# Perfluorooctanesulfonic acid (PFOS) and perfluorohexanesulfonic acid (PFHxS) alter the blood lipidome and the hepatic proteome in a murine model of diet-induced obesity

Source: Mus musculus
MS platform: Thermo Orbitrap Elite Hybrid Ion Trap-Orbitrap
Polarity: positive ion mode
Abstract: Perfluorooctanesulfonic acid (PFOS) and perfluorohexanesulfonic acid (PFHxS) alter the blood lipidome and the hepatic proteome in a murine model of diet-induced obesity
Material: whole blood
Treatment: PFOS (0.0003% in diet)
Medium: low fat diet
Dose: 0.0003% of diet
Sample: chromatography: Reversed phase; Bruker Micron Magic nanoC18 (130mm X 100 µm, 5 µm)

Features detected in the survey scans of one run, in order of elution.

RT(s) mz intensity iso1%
1997 471.130 4.5e3 -
1997 561.338 2.6e3 -
1997 519.292 2.4e3 -
1997 447.235 2.0e3 -
1997 393.188 1.8e3 -
1997 479.261 1.5e3 -
1997 387.098 1.5e3 -
1997 594.339 1.3e3 -
1997 411.236 1.2e3 -
1997 437.235 1.2e3 -
1997 453.209 1.1e3 -
1997 481.277 1.1e3 -
2001 380.200 2.1e4 21
2001 351.178 6.7e3 -
2001 402.182 5.0e3 -
2001 503.297 3.6e3 -
2001 559.323 2.7e3 -
2001 421.220 2.6e3 -
2001 403.209 2.6e3 -
2001 357.108 2.6e3 -
2001 353.157 2.1e3 -
2001 374.202 2.0e3 -
2001 467.263 1.9e3 -
2001 369.225 1.8e3 -
2001 525.266 1.7e3 -
2001 394.228 1.4e3 -
2001 563.126 1.4e3 -
2001 434.259 1.3e3 -
2001 521.308 1.3e3 -
2004 479.298 4.3e3 32
2004 449.251 2.1e3 -
2004 352.248 1.8e3 -
2004 401.215 1.5e3 -
2004 447.345 1.2e3 -
2004 698.467 1.2e3 -
2004 531.292 1.1e3 -
2008 449.149 2.9e3 -
2008 358.071 2.8e3 -
2008 593.328 2.6e3 -
2008 395.204 2.0e3 -
2008 519.234 1.9e3 -
2008 437.214 1.4e3 -
2008 431.204 1.1e3 -
2008 418.228 1.1e3 -
2008 443.225 1.0e3 -
2010 393.086 8.7e3 16
2010 357.049 5.4e3 -
2010 377.258 4.6e3 -
2010 383.204 2.7e3 -
2010 541.313 1.1e3 -
2011 574.312 1.4e3 -
2011 371.220 1.3e3 -
2011 503.334 1.2e3 -
2011 603.349 1.2e3 -
2011 483.257 1.1e3 -
2011 352.182 1.1e3 -
2011 350.166 1.0e3 -
2012 360.027 2.2e4 -
2012 433.256 5.6e3 -
2012 367.172 3.0e3 -
2012 377.193 2.8e3 -
2012 507.256 1.9e3 -
2012 409.115 1.9e3 -
2012 742.492 1.7e3 -
2012 395.063 1.5e3 -
2012 355.245 1.4e3 -
2012 425.251 1.3e3 -
2015 419.240 1.4e4 21
2015 357.203 9.1e3 21
2015 417.261 5.8e3 24
2015 393.225 5.4e3 -
2015 417.224 4.6e3 -
2015 389.230 3.6e3 -
2015 350.088 3.5e3 -
2015 469.329 3.4e3 -
2015 367.209 2.6e3 -
2015 365.157 2.5e3 -
2015 351.142 1.9e3 -
2015 405.188 1.7e3 -
2015 372.070 1.6e3 -
2015 459.235 1.5e3 -
2015 391.173 1.2e3 -
2015 374.086 1.1e3 -
2018 377.230 2.8e4 18
2018 431.261 7.3e3 -
2018 477.282 6.4e3 -
2018 363.177 4.3e3 -
2018 457.256 3.8e3 33
2018 438.197 3.4e3 -
2018 431.277 3.4e3 -
2018 381.188 2.8e3 -
2018 353.194 2.8e3 -
2018 503.318 2.2e3 -
2018 350.202 2.1e3 -
2018 369.124 2.1e3 -
2018 535.324 2.0e3 -
2018 489.246 1.6e3 -
2018 533.344 1.2e3 -
2018 373.274 1.2e3 -
2018 614.179 1.1e3 -
